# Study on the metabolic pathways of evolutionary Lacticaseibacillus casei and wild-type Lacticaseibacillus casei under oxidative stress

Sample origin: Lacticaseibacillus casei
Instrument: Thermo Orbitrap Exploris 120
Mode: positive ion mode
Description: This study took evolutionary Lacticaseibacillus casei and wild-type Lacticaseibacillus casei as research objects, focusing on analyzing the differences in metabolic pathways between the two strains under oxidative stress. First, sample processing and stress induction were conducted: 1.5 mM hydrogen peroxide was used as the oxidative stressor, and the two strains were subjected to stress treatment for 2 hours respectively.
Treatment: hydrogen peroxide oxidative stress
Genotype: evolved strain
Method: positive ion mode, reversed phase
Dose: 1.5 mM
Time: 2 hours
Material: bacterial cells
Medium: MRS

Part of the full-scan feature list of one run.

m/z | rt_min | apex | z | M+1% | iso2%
209.0920 | 1.95 | 2.6e6 | 1 | 13 | -
318.2023 | 1.96 | 2.9e6 | 1 | 19 | -
246.1447 | 1.97 | 5.3e6 | 1 | 10 | -
322.1740 | 1.97 | 2.2e6 | 2 | 34 | -
279.1338 | 1.97 | 1.3e7 | 1 | 14 | 2
320.1816 | 1.97 | 6.6e6 | 1 | 14 | -
141.9586 | 1.97 | 6.5e6 | - | - | -
332.1815 | 1.97 | 5.2e6 | 1 | 12 | -
334.1608 | 1.97 | 2.6e6 | 1 | 18 | -
362.1920 | 1.98 | 2.5e6 | - | - | -
390.1871 | 1.98 | 4.6e6 | 1 | 14 | -
310.1285 | 1.99 | 8.5e6 | - | - | -
101.0789 | 1.99 | 2.7e6 | - | - | -
556.2723 | 2.00 | 2.3e6 | 1 | 28 | -
410.1742 | 2.01 | 1.2e7 | 1 | 19 | 5
290.1708 | 2.01 | 3.2e6 | 1 | 13 | -
237.6370 | 2.01 | 2.0e6 | 2 | 28 | -
286.1760 | 2.01 | 9.2e6 | 1 | 19 | -
167.0831 | 2.01 | 5.1e6 | - | - | -
168.0930 | 2.01 | 4.9e6 | - | - | -
181.0969 | 2.01 | 3.2e6 | - | - | -
511.2508 | 2.01 | 5.8e6 | 1 | 26 | 6
266.0109 | 2.01 | 3.4e6 | - | - | -
473.2350 | 2.02 | 2.8e6 | 1 | 23 | -
219.1339 | 2.02 | 2.5e6 | - | - | -
103.0541 | 2.03 | 8.5e6 | - | - | -
131.0491 | 2.03 | 7.0e6 | 1 | 15 | -
107.0491 | 2.03 | 3.5e6 | - | - | -
348.1764 | 2.03 | 3.0e6 | 1 | 17 | -
550.1622 | 2.03 | 2.6e6 | 1 | 28 | 28
714.2349 | 2.03 | 2.2e6 | 1 | 48 | -
149.0597 | 2.03 | 8.3e6 | 1 | 10 | -
276.1554 | 2.03 | 2.5e6 | - | - | -
549.1555 | 2.03 | 2.3e6 | - | - | -
227.1024 | 2.03 | 2.3e6 | - | - | -
167.0843 | 2.04 | 3.2e6 | - | - | -
304.1865 | 2.05 | 2.4e6 | - | - | -
118.0862 | 2.07 | 9.4e6 | - | - | -
318.1659 | 2.08 | 4.1e6 | - | - | -
110.0200 | 2.08 | 9.4e6 | - | - | -
76.0393 | 2.09 | 1.8e6 | - | - | -
86.0964 | 2.11 | 1.9e6 | - | - | -
237.0869 | 2.13 | 5.7e6 | 1 | 12 | -
110.0200 | 2.15 | 9.4e6 | - | - | -
77.9988 | 2.15 | 2.2e6 | - | - | -
290.1710 | 2.16 | 4.1e6 | 1 | 12 | -
249.6188 | 2.16 | 2.1e6 | 2 | 22 | -
260.1604 | 2.16 | 2.2e6 | 1 | 14 | -
303.1662 | 2.16 | 2.0e6 | 1 | 14 | -
86.0964 | 2.16 | 1.7e6 | - | - | -
118.0862 | 2.18 | 8.5e6 | - | - | -
90.0550 | 2.18 | 2.3e6 | - | - | -
90.5072 | 2.19 | 2.6e6 | - | - | -
110.0200 | 2.21 | 1.0e7 | - | - | -
246.1447 | 2.21 | 5.1e6 | 1 | 10 | -
90.5069 | 2.21 | 3.3e6 | - | - | -
259.1525 | 2.21 | 1.9e6 | 2 | 20 | -
132.0655 | 2.22 | 1.8e6 | - | - | -
334.1608 | 2.23 | 3.9e6 | 1 | 16 | -
203.1389 | 2.23 | 2.4e6 | 1 | 10 | -
90.0084 | 2.24 | 2.6e6 | - | - | -
348.1765 | 2.25 | 4.2e6 | 1 | 15 | -
286.1760 | 2.25 | 4.2e6 | 1 | 15 | -
110.0200 | 2.26 | 9.4e6 | - | - | -
390.1862 | 2.27 | 1.9e6 | 1 | 16 | -
373.2081 | 2.28 | 1.9e6 | - | - | -
290.1710 | 2.29 | 2.5e6 | 1 | 14 | -
430.2295 | 2.31 | 3.0e6 | - | - | -
90.5071 | 2.31 | 2.8e6 | - | - | -
224.0916 | 2.32 | 2.6e6 | - | - | -
88.0757 | 2.34 | 4.1e6 | - | - | -
317.1820 | 2.34 | 1.2e7 | 1 | 14 | -
288.1918 | 2.35 | 3.3e6 | 1 | 14 | -
332.1816 | 2.36 | 3.2e6 | 1 | 13 | -
334.1973 | 2.38 | 2.9e6 | 1 | 16 | -
219.1339 | 2.38 | 4.2e6 | 1 | 11 | -
98.5120 | 2.39 | 1.3e7 | - | - | -
141.9586 | 2.39 | 5.9e6 | - | - | -
233.1495 | 2.39 | 2.4e6 | 1 | 14 | -
162.1488 | 2.39 | 1.7e6 | 1 | 8 | -
86.0964 | 2.39 | 1.9e6 | - | - | -
143.1179 | 2.39 | 4.8e6 | 1 | 7 | -
445.2407 | 2.39 | 2.4e6 | 1 | 23 | -
118.0862 | 2.40 | 7.8e6 | - | - | -
295.1288 | 2.40 | 7.5e6 | 1 | 17 | 2
171.1128 | 2.40 | 2.4e6 | - | - | -
152.0706 | 2.41 | 1.9e6 | 1 | 9 | -
394.6985 | 2.42 | 3.9e6 | 2 | 44 | -
274.1760 | 2.42 | 2.6e6 | 1 | 16 | -
260.1604 | 2.43 | 1.4e7 | 1 | 12 | 1
320.1817 | 2.44 | 3.7e6 | 1 | 15 | -
311.1238 | 2.46 | 3.7e6 | - | - | -
141.9586 | 2.47 | 5.3e6 | - | - | -
303.1663 | 2.47 | 1.8e6 | 1 | 15 | -
318.1661 | 2.47 | 5.4e6 | 1 | 14 | -
246.1448 | 2.48 | 2.2e6 | 1 | 15 | -
173.1284 | 2.49 | 1.8e6 | 2 | 18 | -
209.0920 | 2.50 | 4.4e6 | 1 | 12 | -
400.2191 | 2.52 | 5.6e6 | 1 | 19 | -
215.1026 | 2.52 | 1.9e6 | - | - | -
247.1288 | 2.53 | 7.5e6 | 1 | 11 | -
261.1445 | 2.53 | 2.2e6 | 1 | 13 | -
317.1820 | 2.55 | 2.0e6 | - | - | -
162.1489 | 2.59 | 3.8e6 | 1 | 9 | -
141.9586 | 2.61 | 4.3e6 | - | - | -
98.5120 | 2.61 | 1.0e7 | - | - | -
362.1922 | 2.61 | 3.0e6 | 1 | 16 | -
261.0903 | 2.61 | 2.3e6 | 1 | 11 | 6
346.1973 | 2.62 | 2.0e6 | 1 | 16 | -
290.1711 | 2.64 | 5.8e6 | 1 | 13 | -
217.1046 | 2.64 | 3.9e6 | 1 | 8 | -
220.1179 | 2.65 | 4.8e6 | 1 | 10 | -
98.5120 | 2.67 | 9.6e6 | - | - | -
276.1555 | 2.67 | 2.0e6 | 1 | 13 | -
317.1822 | 2.68 | 1.8e6 | - | - | -
304.1504 | 2.69 | 2.6e6 | 1 | 15 | -
252.6424 | 2.69 | 1.8e6 | 2 | 24 | -
272.1605 | 2.70 | 3.4e6 | 1 | 11 | -
242.1863 | 2.71 | 9.4e6 | 1 | 14 | -
355.1612 | 2.71 | 1.8e6 | 1 | 13 | -
338.1690 | 2.71 | 6.2e6 | 2 | 34 | -
235.1077 | 2.72 | 1.7e6 | 1 | 13 | -
203.1390 | 2.72 | 4.4e6 | 1 | 11 | -
318.1660 | 2.72 | 2.4e6 | 1 | 12 | -
201.1233 | 2.73 | 4.9e6 | 1 | 11 | -
118.0863 | 2.74 | 7.0e6 | - | - | -
187.1315 | 2.74 | 4.9e6 | 2 | 21 | -
281.1495 | 2.74 | 3.9e6 | 1 | 18 | -
634.7790 | 2.74 | 3.0e6 | 2 | 71 | -
513.7278 | 2.74 | 2.9e6 | 1 | 20 | -
110.0200 | 2.75 | 7.2e6 | - | - | -
394.6986 | 2.75 | 2.5e6 | 2 | 43 | -
445.5653 | 2.75 | 2.1e6 | 3 | 74 | -
143.1179 | 2.75 | 6.3e6 | 1 | 6 | -
880.3633 | 2.75 | 4.3e6 | 2 | 77 | -
236.6478 | 2.75 | 1.8e6 | 2 | 31 | -
171.1128 | 2.76 | 2.9e6 | - | - | -
310.1399 | 2.76 | 2.6e6 | 1 | 14 | -
288.1919 | 2.76 | 2.0e6 | 1 | 20 | -
260.1605 | 2.76 | 5.5e6 | 1 | 10 | -
251.1501 | 2.76 | 3.5e6 | 1 | 10 | -
697.3138 | 2.77 | 2.3e6 | - | - | -
274.1762 | 2.77 | 1.8e6 | 1 | 14 | -
233.1496 | 2.77 | 6.1e6 | 1 | 12 | -
471.2565 | 2.77 | 2.2e6 | 1 | 20 | -
219.1289 | 2.78 | 5.8e6 | 2 | 25 | -
424.1473 | 2.78 | 5.7e6 | 2 | 41 | -
751.3743 | 2.78 | 5.0e6 | 1 | 37 | 12
304.1868 | 2.78 | 2.1e6 | - | - | -
534.2601 | 2.78 | 7.3e6 | 2 | 51 | -
237.1234 | 2.78 | 3.2e6 | - | - | -
441.7251 | 2.78 | 2.5e6 | 2 | 47 | -
415.2118 | 2.78 | 1.7e6 | 2 | 44 | -
517.7728 | 2.79 | 2.9e6 | 2 | 56 | -
419.7152 | 2.79 | 2.4e6 | - | - | -
326.6381 | 2.79 | 2.4e6 | 2 | 37 | -
416.2142 | 2.79 | 2.4e6 | 1 | 29 | -
399.2172 | 2.79 | 1.8e6 | 2 | 35 | -
372.2062 | 2.79 | 6.6e6 | 2 | 31 | -
262.1524 | 2.80 | 8.2e6 | 3 | 40 | -
392.7251 | 2.80 | 5.0e6 | 2 | 37 | -
256.1488 | 2.80 | 4.2e6 | 3 | 38 | -
467.9042 | 2.80 | 1.7e6 | 3 | 79 | -
505.2357 | 2.80 | 1.7e6 | 2 | 41 | -
779.4168 | 2.80 | 2.0e6 | 1 | 40 | -
223.1078 | 2.81 | 1.3e7 | 1 | 13 | -
347.1928 | 2.81 | 5.7e6 | 1 | 14 | -
634.2870 | 2.81 | 1.9e6 | - | - | -
348.6694 | 2.81 | 1.0e7 | 2 | 34 | -
440.2139 | 2.81 | 8.2e6 | 2 | 55 | -
281.1497 | 2.81 | 5.7e6 | 1 | 16 | -
512.2467 | 2.82 | 9.0e6 | 2 | 48 | -
696.3322 | 2.82 | 6.0e6 | 1 | 26 | -
576.7864 | 2.82 | 5.0e6 | 2 | 59 | -
189.0871 | 2.82 | 4.1e6 | 1 | 8 | -
347.6798 | 2.82 | 3.6e6 | 2 | 35 | -
400.7171 | 2.82 | 2.2e6 | - | - | -
634.7790 | 2.82 | 2.0e6 | 1 | 31 | -
246.1449 | 2.82 | 6.8e6 | 1 | 10 | -
437.2028 | 2.82 | 3.2e6 | 1 | 29 | -
574.2719 | 2.82 | 2.0e6 | 3 | 78 | -
620.2777 | 2.83 | 4.2e6 | 1 | 30 | -
488.1767 | 2.83 | 3.3e6 | 2 | 51 | -
592.2702 | 2.83 | 1.7e6 | 2 | 61 | -
483.7360 | 2.83 | 1.4e7 | 2 | 45 | -
524.7628 | 2.83 | 3.1e6 | - | - | -
699.3317 | 2.83 | 1.9e6 | 1 | 50 | -
380.1932 | 2.83 | 1.7e6 | - | - | -
509.2333 | 2.84 | 5.7e6 | 2 | 56 | -
490.7251 | 2.84 | 3.3e6 | 2 | 41 | -
701.3591 | 2.84 | 3.3e6 | 1 | 36 | -
266.1298 | 2.84 | 3.1e6 | 2 | 25 | -
470.2125 | 2.84 | 3.1e6 | 2 | 48 | -
582.2888 | 2.84 | 3.1e6 | - | - | -
355.1615 | 2.84 | 2.8e6 | - | - | -
335.1635 | 2.84 | 1.9e6 | 2 | 48 | -
419.2145 | 2.84 | 8.0e6 | 2 | 36 | -
400.2195 | 2.84 | 6.7e6 | 1 | 23 | -
381.7112 | 2.84 | 4.1e6 | 2 | 48 | -
439.7278 | 2.84 | 2.4e6 | 2 | 31 | -
501.2672 | 2.84 | 1.1e7 | 1 | 26 | -
669.3214 | 2.84 | 7.0e6 | 1 | 31 | -
399.1934 | 2.84 | 5.0e6 | 2 | 38 | -
387.2244 | 2.84 | 2.6e6 | - | - | -
552.2063 | 2.84 | 2.6e6 | 2 | 41 | -
786.3647 | 2.84 | 2.2e6 | 1 | 39 | -
247.1289 | 2.85 | 1.4e7 | 1 | 11 | -
642.3104 | 2.85 | 3.9e6 | 1 | 39 | -
526.2424 | 2.85 | 3.7e6 | 2 | 53 | -
598.2682 | 2.85 | 2.5e6 | 2 | 68 | -
432.7200 | 2.85 | 1.8e6 | - | - | -
470.2363 | 2.85 | 8.4e6 | 2 | 57 | -
418.7045 | 2.85 | 6.7e6 | - | - | -
441.7016 | 2.85 | 5.6e6 | 2 | 41 | -
402.1929 | 2.85 | 5.2e6 | 2 | 39 | -
525.2540 | 2.85 | 4.8e6 | 2 | 56 | -
357.2135 | 2.85 | 4.3e6 | 1 | 16 | -
167.0998 | 2.85 | 3.2e6 | 2 | 22 | -
390.1935 | 2.85 | 2.6e6 | 2 | 44 | -
836.4033 | 2.85 | 2.5e6 | 1 | 33 | -
773.3179 | 2.85 | 1.8e6 | 2 | 59 | -
698.7837 | 2.85 | 1.7e6 | - | - | -
541.2494 | 2.86 | 1.0e7 | 2 | 52 | -
477.2195 | 2.86 | 1.0e7 | 1 | 21 | -
797.3802 | 2.86 | 3.8e6 | - | - | -
315.1481 | 2.86 | 2.7e6 | 2 | 31 | -
79.8695 | 2.86 | 2.2e6 | - | - | -
333.1928 | 2.86 | 2.1e6 | 1 | 31 | -
442.2419 | 2.86 | 4.2e6 | 1 | 22 | -
237.6497 | 2.86 | 2.1e6 | - | - | -
399.2171 | 2.86 | 1.8e6 | 2 | 41 | -
360.2130 | 2.87 | 8.8e6 | 1 | 16 | -
179.1285 | 2.87 | 4.7e6 | 2 | 21 | -
300.6712 | 2.87 | 4.4e6 | - | - | -
290.1712 | 2.87 | 2.5e6 | - | - | -
79.9254 | 2.87 | 2.5e6 | - | - | -
597.7924 | 2.87 | 2.4e6 | - | - | -
497.1893 | 2.87 | 2.1e6 | 3 | 132 | -
363.2004 | 2.87 | 1.8e6 | - | - | -
317.1821 | 2.87 | 4.0e6 | 1 | 16 | -
79.8697 | 2.87 | 3.7e6 | - | - | -
799.8467 | 2.87 | 2.9e6 | 2 | 101 | -
569.7596 | 2.87 | 2.2e6 | 2 | 58 | -
641.3276 | 2.87 | 1.9e6 | - | - | -
212.1211 | 2.87 | 1.7e6 | - | - | -
612.2993 | 2.88 | 9.3e6 | 1 | 33 | 8
437.2147 | 2.88 | 4.3e6 | 1 | 23 | -
618.7967 | 2.88 | 2.8e6 | 2 | 75 | -
537.2788 | 2.88 | 2.1e6 | - | - | -
458.2249 | 2.88 | 9.7e6 | 1 | 20 | -
465.2382 | 2.88 | 7.3e6 | 2 | 45 | -
499.2150 | 2.88 | 6.3e6 | 1 | 22 | -
288.1919 | 2.88 | 3.3e6 | - | - | -
432.2088 | 2.88 | 3.2e6 | - | - | -
243.1339 | 2.88 | 3.0e6 | - | - | -
534.2400 | 2.88 | 2.1e6 | - | - | -
385.1782 | 2.88 | 2.1e6 | - | - | -
486.2582 | 2.88 | 1.8e6 | - | - | -
261.1445 | 2.89 | 5.5e6 | - | - | -
405.2117 | 2.89 | 2.9e6 | 2 | 46 | -
540.2796 | 2.89 | 1.9e6 | - | - | -
504.2490 | 2.89 | 1.3e7 | 2 | 45 | -
304.1504 | 2.89 | 4.4e6 | - | - | -
459.2455 | 2.89 | 2.9e6 | - | - | -
639.3107 | 2.89 | 2.6e6 | - | - | -
498.5874 | 2.89 | 1.9e6 | - | - | -
343.1976 | 2.90 | 7.0e6 | 1 | 17 | -
487.2528 | 2.90 | 5.6e6 | 1 | 27 | -
584.3042 | 2.90 | 4.7e6 | 1 | 28 | -
463.2464 | 2.90 | 3.7e6 | 2 | 43 | -
244.1293 | 2.90 | 2.7e6 | - | - | -
855.8736 | 2.90 | 2.2e6 | 2 | 93 | -
546.2837 | 2.90 | 2.0e6 | - | - | -
489.2252 | 2.90 | 4.9e6 | - | - | -
348.1773 | 2.90 | 3.6e6 | 2 | 24 | -
479.5796 | 2.90 | 3.3e6 | 3 | 56 | -
442.1928 | 2.90 | 2.5e6 | 2 | 40 | -
409.9656 | 2.90 | 2.0e6 | - | - | -
475.2461 | 2.90 | 1.8e6 | - | - | -
472.2272 | 2.91 | 1.1e7 | 2 | 50 | -
526.2628 | 2.91 | 9.1e6 | 1 | 21 | -
582.2890 | 2.91 | 6.9e6 | - | - | -
276.1555 | 2.91 | 5.9e6 | 1 | 15 | -
570.2886 | 2.91 | 4.3e6 | 1 | 27 | -
584.3396 | 2.91 | 3.7e6 | 1 | 30 | -
388.2190 | 2.91 | 2.8e6 | - | - | -
628.7916 | 2.91 | 2.6e6 | - | - | -
234.1342 | 2.91 | 2.4e6 | - | - | -
366.1775 | 2.91 | 2.1e6 | - | - | -
410.2168 | 2.91 | 2.0e6 | - | - | -
480.7227 | 2.91 | 1.8e6 | - | - | -
636.3143 | 2.91 | 1.8e6 | - | - | -
662.8161 | 2.91 | 4.3e6 | 2 | 73 | -
724.4106 | 2.91 | 4.3e6 | 1 | 34 | -
408.1985 | 2.91 | 4.1e6 | 2 | 33 | -
453.5543 | 2.91 | 3.5e6 | 3 | 87 | -
772.3106 | 2.91 | 1.9e6 | 1 | 47 | -
424.5436 | 2.91 | 1.9e6 | 3 | 68 | -
436.2160 | 2.91 | 1.8e6 | 2 | 45 | -
346.1982 | 2.91 | 1.8e6 | - | - | -
456.2006 | 2.91 | 7.0e6 | 2 | 54 | -
323.6707 | 2.91 | 6.1e6 | 2 | 30 | -
629.7995 | 2.91 | 6.1e6 | 1 | 28 | -
228.1342 | 2.91 | 4.2e6 | - | - | -
526.2419 | 2.91 | 3.4e6 | 2 | 61 | -
571.6118 | 2.91 | 3.0e6 | 3 | 101 | -
122.0965 | 2.91 | 2.7e6 | - | - | -
465.7298 | 2.91 | 2.4e6 | 1 | 23 | -
697.3139 | 2.91 | 2.1e6 | 1 | 46 | -
329.1817 | 2.91 | 1.8e6 | - | - | -
505.7307 | 2.92 | 1.3e7 | 2 | 45 | -
654.3025 | 2.92 | 1.1e7 | 2 | 69 | -
489.9810 | 2.92 | 1.0e7 | - | - | -
489.7301 | 2.92 | 9.6e6 | 2 | 66 | -
652.6382 | 2.92 | 9.4e6 | 3 | 93 | -
487.2377 | 2.92 | 8.3e6 | 3 | 88 | -
219.1340 | 2.92 | 8.2e6 | 1 | 9 | -
291.6659 | 2.92 | 8.1e6 | 2 | 27 | -
334.1610 | 2.92 | 6.3e6 | - | - | -
674.8290 | 2.92 | 5.2e6 | 2 | 89 | -
180.1363 | 2.92 | 4.4e6 | 2 | 25 | -
332.1818 | 2.92 | 4.3e6 | - | - | -
730.3569 | 2.92 | 4.1e6 | 2 | 75 | -
312.1919 | 2.92 | 4.0e6 | - | - | -
359.2655 | 2.92 | 2.5e6 | - | - | -
377.6717 | 2.92 | 2.5e6 | - | - | -
490.4820 | 2.92 | 2.4e6 | - | - | -
572.2671 | 2.92 | 2.3e6 | - | - | -
211.1077 | 2.92 | 2.1e6 | - | - | -
105.0699 | 2.92 | 1.8e6 | - | - | -
286.1399 | 2.92 | 1.7e6 | - | - | -
423.2093 | 2.92 | 4.6e6 | 2 | 41 | -
267.6371 | 2.92 | 3.5e6 | 2 | 33 | -
315.1480 | 2.92 | 2.7e6 | 2 | 37 | -
306.6532 | 2.93 | 5.5e6 | 2 | 29 | -
332.2181 | 2.93 | 5.4e6 | 1 | 16 | -
438.7379 | 2.93 | 4.9e6 | 2 | 49 | -
867.3850 | 2.93 | 4.8e6 | 1 | 47 | -
754.3365 | 2.93 | 4.0e6 | - | - | -
286.1762 | 2.93 | 4.0e6 | - | - | -
373.2083 | 2.93 | 3.6e6 | - | - | -
573.9485 | 2.93 | 3.2e6 | 3 | 98 | -
563.2820 | 2.93 | 2.8e6 | 2 | 52 | -
457.2411 | 2.93 | 2.7e6 | - | - | -
499.2874 | 2.93 | 5.0e6 | 1 | 25 | -
411.7272 | 2.93 | 4.3e6 | - | - | -
495.2568 | 2.93 | 3.7e6 | 1 | 26 | -
703.8373 | 2.93 | 3.1e6 | 2 | 62 | -
568.6168 | 2.93 | 3.1e6 | 3 | 92 | -
344.6612 | 2.93 | 3.0e6 | 2 | 25 | -
747.8586 | 2.93 | 2.6e6 | 2 | 91 | -
74.0926 | 2.93 | 2.4e6 | - | - | -
583.2875 | 2.93 | 2.4e6 | 2 | 56 | -
855.3849 | 2.93 | 1.9e6 | - | - | -
710.8266 | 2.93 | 1.8e6 | 2 | 82 | -
412.2251 | 2.94 | 7.2e6 | 2 | 42 | -
522.2661 | 2.94 | 3.8e6 | 3 | 65 | -
597.7913 | 2.94 | 3.7e6 | 2 | 72 | -
564.7676 | 2.94 | 3.4e6 | 2 | 69 | -
321.1846 | 2.94 | 2.1e6 | - | - | -
712.3269 | 2.94 | 2.0e6 | - | - | -
204.1362 | 2.94 | 2.0e6 | - | - | -
519.2412 | 2.94 | 3.9e6 | - | - | -
391.2196 | 2.94 | 3.8e6 | 2 | 39 | -
593.7759 | 2.94 | 3.6e6 | 2 | 57 | -
460.7144 | 2.94 | 2.9e6 | 2 | 30 | -
215.1390 | 2.94 | 2.4e6 | - | - | -
371.1990 | 2.94 | 2.2e6 | - | - | -
695.3440 | 2.94 | 1.9e6 | 2 | 74 | -
306.1450 | 2.94 | 1.8e6 | - | - | -
306.6770 | 2.95 | 1.1e7 | 2 | 27 | -
632.3165 | 2.95 | 5.8e6 | 2 | 42 | -
632.0655 | 2.95 | 4.4e6 | 2 | 95 | -
336.1897 | 2.95 | 3.8e6 | 2 | 31 | -
466.5724 | 2.95 | 2.9e6 | 3 | 80 | -
487.2530 | 2.95 | 2.7e6 | - | - | -
221.6240 | 2.95 | 2.7e6 | - | - | -
288.1918 | 2.95 | 2.0e6 | - | - | -
842.4194 | 2.95 | 2.0e6 | 3 | 102 | -
335.1878 | 2.95 | 1.8e6 | - | - | -
302.1709 | 2.95 | 4.7e6 | - | - | -
367.1613 | 2.95 | 2.8e6 | - | - | -
86.0965 | 2.95 | 2.7e6 | - | - | -
510.1834 | 2.95 | 2.6e6 | - | - | -
380.1942 | 2.95 | 2.5e6 | - | - | -
463.2205 | 2.95 | 2.3e6 | 2 | 61 | -
385.2202 | 2.95 | 2.2e6 | - | - | -
915.4258 | 2.95 | 2.0e6 | 2 | 76 | -
481.5736 | 2.95 | 1.7e6 | - | - | -
810.3632 | 2.96 | 5.6e6 | 1 | 44 | 19
399.1931 | 2.96 | 5.0e6 | 2 | 34 | -
714.3429 | 2.96 | 3.8e6 | 1 | 38 | -
797.3792 | 2.96 | 3.7e6 | 1 | 48 | -
769.8574 | 2.96 | 3.7e6 | 2 | 100 | -
622.8070 | 2.96 | 3.4e6 | 2 | 64 | -
575.2668 | 2.96 | 2.3e6 | 2 | 58 | -
657.9702 | 2.96 | 2.2e6 | 3 | 97 | -
384.1875 | 2.96 | 1.8e6 | - | - | -
519.2291 | 2.96 | 1.1e7 | 1 | 23 | -
756.3340 | 2.96 | 1.9e6 | 2 | 60 | -
